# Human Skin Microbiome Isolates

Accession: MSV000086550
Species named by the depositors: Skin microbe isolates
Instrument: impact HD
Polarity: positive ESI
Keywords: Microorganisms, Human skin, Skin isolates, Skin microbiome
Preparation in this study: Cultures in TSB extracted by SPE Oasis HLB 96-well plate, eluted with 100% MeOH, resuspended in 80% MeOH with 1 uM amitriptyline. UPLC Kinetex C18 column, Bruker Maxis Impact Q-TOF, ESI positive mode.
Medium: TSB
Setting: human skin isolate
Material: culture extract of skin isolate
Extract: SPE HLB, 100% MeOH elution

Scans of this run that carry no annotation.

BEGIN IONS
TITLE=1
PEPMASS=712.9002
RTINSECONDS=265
86.061 517
120.050 259
129.074 679
171.053 235
201.103 626
231.062 999
258.096 303
284.142 267
286.127 335
417.136 493
END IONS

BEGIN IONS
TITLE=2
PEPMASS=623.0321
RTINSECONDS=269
331.943 132
393.963 243
413.970 150
415.966 154
455.982 204
475.989 221
477.985 384
540.003 999
558.015 314
623.031 947
END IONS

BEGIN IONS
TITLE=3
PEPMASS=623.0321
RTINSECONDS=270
331.943 133
393.963 255
413.970 154
415.965 143
455.981 200
475.990 236
477.985 378
540.003 999
558.014 351
623.032 929
END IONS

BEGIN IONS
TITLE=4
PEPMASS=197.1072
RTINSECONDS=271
70.026 371
72.042 97
98.026 673
100.043 83
124.082 447
141.111 197
153.041 211
154.048 999
169.109 238
197.108 434
END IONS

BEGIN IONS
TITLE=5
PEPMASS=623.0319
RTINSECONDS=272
331.943 133
393.963 252
413.971 160
415.966 135
455.981 199
475.988 236
477.985 403
540.003 999
558.014 330
623.032 876
END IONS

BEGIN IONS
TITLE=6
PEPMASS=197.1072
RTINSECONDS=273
70.026 382
98.026 599
100.043 109
124.083 456
141.113 161
152.081 106
153.039 223
154.048 999
169.109 401
197.107 334
END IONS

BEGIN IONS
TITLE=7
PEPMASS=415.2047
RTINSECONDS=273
91.020 41
107.053 88
117.039 30
119.055 999
120.058 128
135.052 139
END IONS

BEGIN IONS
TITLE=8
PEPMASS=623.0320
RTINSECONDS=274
331.944 123
393.963 224
413.970 134
415.967 137
455.982 193
475.989 214
477.985 363
540.003 999
558.015 297
623.031 877
END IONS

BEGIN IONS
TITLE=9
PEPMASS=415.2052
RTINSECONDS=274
91.018 64
107.054 87
119.055 999
120.058 110
135.052 136
END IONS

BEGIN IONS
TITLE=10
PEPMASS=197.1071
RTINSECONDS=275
70.026 456
72.042 160
95.015 405
98.026 654
120.999 389
124.082 470
141.111 139
154.048 999
169.110 385
197.107 466
END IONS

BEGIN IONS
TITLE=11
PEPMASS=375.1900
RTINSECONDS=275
179.029 73
211.059 182
302.121 62
319.124 104
343.162 580
344.165 163
358.186 903
359.190 283
360.187 62
375.190 999
END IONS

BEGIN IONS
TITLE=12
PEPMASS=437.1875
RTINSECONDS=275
110.039 27
120.050 20
129.074 23
303.108 21
375.189 25
377.182 15
397.173 277
398.176 58
415.185 58
437.188 999
END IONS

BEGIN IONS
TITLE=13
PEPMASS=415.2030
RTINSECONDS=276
91.020 66
107.054 67
110.040 78
119.055 999
120.057 110
129.072 62
135.055 126
136.056 94
148.986 86
375.188 68
END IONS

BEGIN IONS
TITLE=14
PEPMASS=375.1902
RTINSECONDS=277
179.030 79
211.059 186
302.121 73
319.124 108
343.162 640
344.165 168
358.186 965
359.189 247
360.187 67
375.190 999
END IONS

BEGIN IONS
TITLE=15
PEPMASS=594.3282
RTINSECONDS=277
241.116 522
242.120 109
249.106 306
269.113 999
270.116 217
310.179 754
311.182 170
338.176 317
339.180 115
366.171 104
END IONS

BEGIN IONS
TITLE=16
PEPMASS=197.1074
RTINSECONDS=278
70.026 293
72.043 127
98.026 487
120.999 238
124.082 657
141.112 209
153.040 138
154.047 999
169.109 496
197.109 346
END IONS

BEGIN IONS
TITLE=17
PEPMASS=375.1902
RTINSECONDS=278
179.029 82
195.063 68
211.059 187
302.120 97
319.124 121
343.162 718
344.166 208
358.187 986
359.190 269
375.190 999
END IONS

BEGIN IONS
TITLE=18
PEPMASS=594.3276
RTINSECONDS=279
213.119 109
241.116 496
249.107 279
269.113 999
270.117 235
310.179 737
311.183 210
338.176 338
339.177 104
366.172 109
END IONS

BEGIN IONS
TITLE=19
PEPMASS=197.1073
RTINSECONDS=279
70.026 439
72.042 121
98.027 547
124.082 503
141.110 171
153.040 295
154.048 999
155.053 100
169.110 410
197.107 441
END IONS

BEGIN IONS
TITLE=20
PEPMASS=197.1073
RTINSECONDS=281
70.026 355
72.043 184
98.026 486
100.042 123
124.082 437
141.112 158
153.041 160
154.049 999
169.110 317
197.108 420
END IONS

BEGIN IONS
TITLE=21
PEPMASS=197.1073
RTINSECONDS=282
70.027 436
98.026 584
100.043 323
105.002 151
124.082 558
141.110 182
154.048 999
155.055 144
169.109 537
197.107 507
END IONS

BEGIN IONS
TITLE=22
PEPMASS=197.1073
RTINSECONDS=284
70.027 358
72.042 176
98.026 541
105.001 218
124.083 612
141.114 148
153.039 187
154.047 999
169.110 280
197.106 448
END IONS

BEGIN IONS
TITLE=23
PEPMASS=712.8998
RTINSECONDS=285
86.061 504
129.072 421
176.014 343
201.103 685
229.100 314
231.061 999
247.057 299
286.126 371
302.102 348
417.134 479
END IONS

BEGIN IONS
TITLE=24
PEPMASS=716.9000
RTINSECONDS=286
86.061 964
129.072 468
176.014 946
201.102 685
229.099 405
231.062 999
247.059 727
258.092 383
286.125 515
302.104 540
END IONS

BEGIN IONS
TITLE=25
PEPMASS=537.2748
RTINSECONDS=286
84.045 76
129.073 74
169.109 80
226.136 107
263.123 237
443.175 132
461.183 999
462.186 284
479.196 288
480.197 81
END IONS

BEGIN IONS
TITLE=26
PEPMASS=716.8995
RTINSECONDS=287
86.061 879
129.072 477
176.014 859
201.104 722
229.097 415
231.062 999
247.058 978
286.125 408
417.140 371
433.135 326
END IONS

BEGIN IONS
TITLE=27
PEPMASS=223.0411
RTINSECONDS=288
130.973 346
148.986 310
166.997 243
169.010 248
189.002 164
190.980 999
207.009 807
208.013 235
208.993 954
209.994 154
END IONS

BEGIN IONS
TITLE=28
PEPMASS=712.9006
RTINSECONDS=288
86.061 590
129.074 487
201.103 682
229.100 293
231.062 999
247.059 279
284.145 305
286.126 288
302.104 391
417.136 580
END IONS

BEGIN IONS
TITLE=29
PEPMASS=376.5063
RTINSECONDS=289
129.072 63
130.974 243
148.986 194
150.035 56
223.032 261
255.214 999
256.219 254
318.225 62
320.246 284
374.316 63
END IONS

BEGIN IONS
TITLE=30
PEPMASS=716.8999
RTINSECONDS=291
86.060 558
129.073 715
176.014 698
201.102 712
231.061 999
247.058 704
286.131 319
302.102 322
417.135 308
433.135 362
END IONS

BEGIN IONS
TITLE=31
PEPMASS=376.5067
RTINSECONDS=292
130.973 58
148.988 89
223.029 69
255.216 999
256.220 147
320.243 132
374.317 80
END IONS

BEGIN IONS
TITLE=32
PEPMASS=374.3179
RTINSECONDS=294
84.043 56
129.073 81
130.972 217
148.987 144
166.998 67
223.030 51
255.216 999
256.221 175
318.228 78
374.316 47
END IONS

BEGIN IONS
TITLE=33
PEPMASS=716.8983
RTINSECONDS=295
86.061 623
129.073 617
176.014 484
201.103 798
229.098 413
231.062 999
247.059 652
286.127 273
417.136 426
433.133 284
END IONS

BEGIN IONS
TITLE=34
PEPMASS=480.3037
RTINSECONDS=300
81.034 45
83.048 49
121.072 45
135.088 149
163.124 54
211.124 71
265.237 90
308.284 100
339.279 999
340.281 325
END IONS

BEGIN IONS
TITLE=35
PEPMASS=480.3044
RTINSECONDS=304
70.027 65
109.069 68
129.070 59
135.089 57
283.247 329
284.252 128
308.283 114
339.277 999
340.281 277
478.267 76
END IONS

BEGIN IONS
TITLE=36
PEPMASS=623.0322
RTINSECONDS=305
331.943 123
393.963 223
413.969 142
415.967 131
455.982 198
475.989 211
477.985 376
540.004 999
558.015 338
623.032 840
END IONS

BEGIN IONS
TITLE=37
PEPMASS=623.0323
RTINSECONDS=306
331.943 124
393.962 230
413.970 137
415.965 137
455.982 179
475.989 228
477.985 365
540.003 999
558.015 334
623.031 845
END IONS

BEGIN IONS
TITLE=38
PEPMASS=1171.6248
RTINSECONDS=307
129.074 340
223.089 524
370.166 999
371.173 272
611.348 249
668.376 490
781.458 297
782.461 269
967.559 248
1171.631 342
END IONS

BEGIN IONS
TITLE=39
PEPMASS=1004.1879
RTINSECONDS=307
120.051 67
212.084 217
230.056 90
247.091 66
327.119 247
344.147 999
345.149 139
608.243 52
644.258 55
1004.180 54
END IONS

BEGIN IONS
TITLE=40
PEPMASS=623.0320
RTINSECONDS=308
331.943 127
393.963 262
413.970 149
415.966 155
455.982 229
475.990 242
477.985 400
540.004 999
558.015 341
623.031 827
END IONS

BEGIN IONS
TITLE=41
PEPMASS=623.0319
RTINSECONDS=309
331.942 120
393.963 242
413.970 137
415.966 142
455.983 198
475.989 232
477.985 361
540.003 999
558.014 311
623.031 828
END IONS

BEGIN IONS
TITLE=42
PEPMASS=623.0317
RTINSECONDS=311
331.943 152
393.963 242
413.971 149
415.967 141
455.982 210
475.990 220
477.985 391
540.003 999
558.013 329
623.032 801
END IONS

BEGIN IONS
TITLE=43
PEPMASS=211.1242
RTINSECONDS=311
70.026 452
86.061 208
98.026 999
114.061 170
138.099 587
153.041 226
154.048 869
155.128 110
183.126 391
211.124 702
END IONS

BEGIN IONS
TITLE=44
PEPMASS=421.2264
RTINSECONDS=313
130.973 999
146.952 207
148.985 889
149.990 184
166.999 252
211.124 169
221.036 260
321.134 306
419.177 325
421.223 393
END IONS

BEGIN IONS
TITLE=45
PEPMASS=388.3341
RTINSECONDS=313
70.025 53
86.061 76
105.000 49
114.061 65
130.973 75
132.072 461
150.084 90
283.249 999
284.253 241
388.330 129
END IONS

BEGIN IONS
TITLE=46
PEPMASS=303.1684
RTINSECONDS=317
120.983 439
136.981 508
137.979 82
138.998 100
152.978 621
154.994 215
170.990 999
171.989 108
221.083 170
237.079 213
END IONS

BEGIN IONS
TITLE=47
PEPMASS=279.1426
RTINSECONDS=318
91.020 101
120.997 54
148.997 999
149.999 115
155.063 78
179.082 49
191.065 92
203.066 38
218.089 64
233.114 75
END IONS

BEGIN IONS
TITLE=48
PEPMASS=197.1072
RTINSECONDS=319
70.026 413
72.042 180
98.026 475
100.043 112
124.083 351
153.040 151
154.047 999
169.110 210
180.078 97
197.108 241
END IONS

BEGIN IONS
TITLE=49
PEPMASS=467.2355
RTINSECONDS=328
130.973 39
148.988 55
223.030 46
409.189 53
464.296 37
465.240 69
467.237 999
END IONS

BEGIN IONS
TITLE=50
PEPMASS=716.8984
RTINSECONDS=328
86.061 515
129.074 352
176.014 426
201.103 723
229.102 296
231.063 999
284.147 311
286.125 311
302.105 451
417.139 432
END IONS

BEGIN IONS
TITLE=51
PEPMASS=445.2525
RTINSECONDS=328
105.036 83
119.055 78
135.087 99
169.062 93
182.032 83
197.060 999
198.063 131
235.080 83
237.097 100
443.332 128
END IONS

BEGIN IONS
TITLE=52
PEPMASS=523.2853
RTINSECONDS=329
130.974 104
148.984 46
184.048 51
467.221 86
521.229 71
521.321 115
523.284 999
END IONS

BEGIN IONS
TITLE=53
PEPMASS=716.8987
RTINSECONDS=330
86.061 526
176.013 375
201.103 792
229.100 410
231.061 999
232.064 385
247.057 468
284.148 462
311.284 599
417.136 443
END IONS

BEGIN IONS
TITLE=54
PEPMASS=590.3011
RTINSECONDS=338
166.998 55
311.282 999
312.285 246
430.377 56
497.273 118
519.260 49
END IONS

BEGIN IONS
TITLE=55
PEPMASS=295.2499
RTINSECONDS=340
93.036 41
96.994 45
125.030 48
130.972 31
225.164 45
237.166 55
239.183 193
240.186 30
253.201 44
295.250 999
END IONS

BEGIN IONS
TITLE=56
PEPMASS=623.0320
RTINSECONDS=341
331.943 125
393.963 212
413.970 134
415.965 139
455.981 199
475.989 225
477.984 382
540.003 999
558.015 325
623.031 873
END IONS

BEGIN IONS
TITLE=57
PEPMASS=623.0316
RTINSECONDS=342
331.943 130
393.963 241
413.970 143
415.965 130
455.983 209
475.990 222
477.985 399
540.004 999
558.015 319
623.032 862
END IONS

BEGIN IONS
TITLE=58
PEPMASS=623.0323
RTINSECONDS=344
331.943 115
393.964 248
413.971 152
415.966 129
455.983 202
475.990 220
477.985 380
540.004 999
558.016 316
623.032 830
END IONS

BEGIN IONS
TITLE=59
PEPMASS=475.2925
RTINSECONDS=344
251.030 999
252.033 129
307.096 860
308.101 180
363.162 619
364.165 158
419.224 36
END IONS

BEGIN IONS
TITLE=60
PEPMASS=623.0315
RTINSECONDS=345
331.942 111
393.963 223
413.970 144
415.967 148
455.983 177
475.989 258
477.985 372
540.004 999
558.015 331
623.032 924
END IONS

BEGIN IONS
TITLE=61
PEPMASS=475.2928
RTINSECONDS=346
251.030 999
252.034 118
307.098 765
308.100 176
363.162 579
364.167 126
419.226 39
END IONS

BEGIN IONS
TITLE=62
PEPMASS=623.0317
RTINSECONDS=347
331.943 142
393.963 248
413.969 163
415.964 123
455.983 197
475.989 223
477.985 384
540.004 999
558.015 324
623.032 792
END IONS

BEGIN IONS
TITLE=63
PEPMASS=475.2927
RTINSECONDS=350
251.030 999
252.034 143
307.097 825
308.101 185
363.162 600
364.166 171
419.227 30
420.229 65
END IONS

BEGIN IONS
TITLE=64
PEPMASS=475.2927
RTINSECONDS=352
251.030 999
252.034 144
307.098 808
308.100 161
363.162 532
364.166 178
420.229 38
END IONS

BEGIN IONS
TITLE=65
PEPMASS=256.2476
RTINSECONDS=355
88.040 94
102.058 102
116.077 40
172.146 36
200.181 30
256.248 999
END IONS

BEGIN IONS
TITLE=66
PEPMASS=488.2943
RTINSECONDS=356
307.093 24
363.160 35
432.232 110
433.231 30
488.295 999
END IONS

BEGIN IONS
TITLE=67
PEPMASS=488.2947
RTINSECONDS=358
70.026 18
149.069 19
183.128 19
229.136 18
323.097 31
358.154 18
432.232 117
433.233 36
488.293 999
END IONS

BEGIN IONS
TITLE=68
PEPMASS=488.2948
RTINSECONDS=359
211.125 25
311.285 18
432.232 81
433.237 27
434.250 24
488.294 999
END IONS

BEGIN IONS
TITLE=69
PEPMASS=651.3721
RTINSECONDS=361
169.111 23
211.125 40
259.152 21
267.109 21
483.237 28
551.499 29
595.312 54
596.315 33
649.315 37
651.372 999
END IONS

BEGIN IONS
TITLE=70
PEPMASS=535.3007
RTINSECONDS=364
262.241 47
282.269 100
339.314 53
363.162 96
497.275 138
535.301 999
END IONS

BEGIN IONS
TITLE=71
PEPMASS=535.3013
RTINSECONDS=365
123.089 43
183.127 48
251.030 60
256.248 45
339.314 162
363.166 44
497.280 118
535.302 999
END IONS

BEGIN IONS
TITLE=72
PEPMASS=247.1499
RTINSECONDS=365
98.025 172
103.020 64
107.030 74
120.052 424
124.057 999
148.060 475
153.045 83
154.048 234
165.085 62
172.092 64
END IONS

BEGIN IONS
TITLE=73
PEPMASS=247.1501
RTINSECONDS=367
83.023 59
98.028 113
107.027 98
120.050 200
121.053 40
124.057 999
125.061 80
148.060 218
154.049 194
165.089 99
END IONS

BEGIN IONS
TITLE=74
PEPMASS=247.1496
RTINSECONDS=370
70.024 51
98.028 58
107.028 210
120.050 280
124.058 999
148.061 246
153.042 49
154.046 124
165.087 51
END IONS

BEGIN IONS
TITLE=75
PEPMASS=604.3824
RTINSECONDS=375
474.244 11
492.252 7
546.301 20
547.314 7
548.317 90
549.322 37
550.329 9
601.426 7
602.364 185
604.381 999
END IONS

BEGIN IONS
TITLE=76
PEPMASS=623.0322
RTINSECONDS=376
331.945 127
393.963 247
413.970 143
415.965 123
455.982 188
475.990 235
477.985 377
540.004 999
558.016 309
623.032 888
END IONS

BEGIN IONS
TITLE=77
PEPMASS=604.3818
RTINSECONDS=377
474.240 13
492.250 11
546.301 36
547.304 13
548.319 79
549.324 39
602.366 290
604.381 999
END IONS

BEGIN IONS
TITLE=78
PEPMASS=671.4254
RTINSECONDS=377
283.250 99
311.282 103
360.207 697
361.209 162
375.198 62
407.233 999
408.239 173
450.260 193
573.483 66
671.423 992
END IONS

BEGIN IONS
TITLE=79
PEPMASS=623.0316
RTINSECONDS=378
331.944 138
393.964 244
413.970 160
415.965 147
455.984 190
475.989 244
477.985 420
540.004 999
558.016 331
623.032 846
END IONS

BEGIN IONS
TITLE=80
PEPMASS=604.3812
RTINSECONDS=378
546.304 51
547.304 18
548.316 100
549.324 40
602.366 421
604.381 999
END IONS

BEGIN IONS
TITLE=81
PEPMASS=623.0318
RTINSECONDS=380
331.943 121
393.963 230
413.970 165
415.967 133
455.983 203
475.990 226
477.985 378
540.003 999
558.016 324
623.032 772
END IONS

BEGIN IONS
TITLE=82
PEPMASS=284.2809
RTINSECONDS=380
88.041 101
95.050 54
97.068 18
102.059 110
116.076 54
130.095 28
186.163 20
284.281 999
END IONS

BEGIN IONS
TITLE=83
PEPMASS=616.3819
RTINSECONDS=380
331.942 91
393.961 173
413.971 93
455.980 140
475.987 138
477.984 235
540.006 503
558.017 260
560.316 95
616.382 999
END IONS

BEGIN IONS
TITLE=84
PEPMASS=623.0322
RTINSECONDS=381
331.943 103
393.963 235
413.971 133
415.967 121
455.982 170
475.990 213
477.985 380
540.004 999
558.015 334
623.032 871
END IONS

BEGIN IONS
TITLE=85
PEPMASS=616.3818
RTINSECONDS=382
331.942 51
393.965 72
413.970 52
455.982 60
475.989 100
477.986 125
540.004 322
558.015 86
560.318 84
616.383 999
END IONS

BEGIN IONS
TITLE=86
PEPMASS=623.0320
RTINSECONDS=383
331.943 141
393.963 243
413.970 130
415.966 148
455.983 197
475.989 229
477.985 375
540.004 999
558.015 362
623.033 868
END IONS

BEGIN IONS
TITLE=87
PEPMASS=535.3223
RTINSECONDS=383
256.245 6
282.263 8
307.101 5
405.179 9
479.258 102
480.260 26
497.274 6
535.322 999
END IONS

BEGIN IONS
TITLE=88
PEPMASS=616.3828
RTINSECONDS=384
331.944 56
393.963 123
413.969 64
455.981 120
475.988 134
477.985 204
540.003 509
558.013 170
560.318 104
616.382 999
END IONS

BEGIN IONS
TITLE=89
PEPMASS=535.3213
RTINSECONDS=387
105.037 51
256.245 84
282.265 150
355.057 47
479.259 104
497.275 52
535.320 999
END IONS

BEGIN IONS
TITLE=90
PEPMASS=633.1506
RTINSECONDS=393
223.045 107
225.027 68
285.997 57
286.995 107
299.046 99
300.047 71
355.061 111
356.065 67
357.056 208
633.149 999
END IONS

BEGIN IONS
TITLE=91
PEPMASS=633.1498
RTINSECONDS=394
223.044 85
225.041 79
284.995 94
299.051 87
300.050 91
301.046 77
355.058 159
356.060 96
357.059 233
633.150 999
END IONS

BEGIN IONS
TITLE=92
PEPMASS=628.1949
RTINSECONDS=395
223.045 492
225.023 294
281.038 152
284.996 409
299.049 560
300.049 194
355.060 999
356.059 435
357.056 322
359.018 248
END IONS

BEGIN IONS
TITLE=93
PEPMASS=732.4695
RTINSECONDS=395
105.037 10
122.066 13
194.981 112
537.487 31
602.328 11
674.389 14
676.404 48
677.413 18
730.452 265
732.469 999
END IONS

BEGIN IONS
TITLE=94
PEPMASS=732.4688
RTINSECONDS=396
105.037 9
122.067 9
194.982 56
537.488 13
602.330 11
674.389 16
676.403 53
677.406 22
730.453 238
732.468 999
END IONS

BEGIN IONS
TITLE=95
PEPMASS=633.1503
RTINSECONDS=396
223.045 137
284.994 136
286.992 176
299.051 117
301.048 183
355.061 248
356.062 159
357.059 299
361.017 139
633.149 999
END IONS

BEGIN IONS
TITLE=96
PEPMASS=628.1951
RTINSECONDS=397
223.045 380
224.047 165
225.025 258
284.995 453
299.047 474
300.050 223
355.060 999
356.061 338
357.055 197
359.020 232
END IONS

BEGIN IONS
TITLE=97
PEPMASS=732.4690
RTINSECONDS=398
194.983 52
537.484 15
602.334 10
674.392 25
676.405 74
677.407 24
730.452 319
732.468 999
END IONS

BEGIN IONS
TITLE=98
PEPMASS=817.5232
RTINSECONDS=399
761.464 37
817.521 999
END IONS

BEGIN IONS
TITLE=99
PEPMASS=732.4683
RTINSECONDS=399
194.983 100
674.383 31
676.406 74
677.405 18
730.452 472
732.467 999
END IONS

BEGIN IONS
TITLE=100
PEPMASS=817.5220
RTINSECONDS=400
523.471 35
761.455 52
814.541 76
817.523 999
END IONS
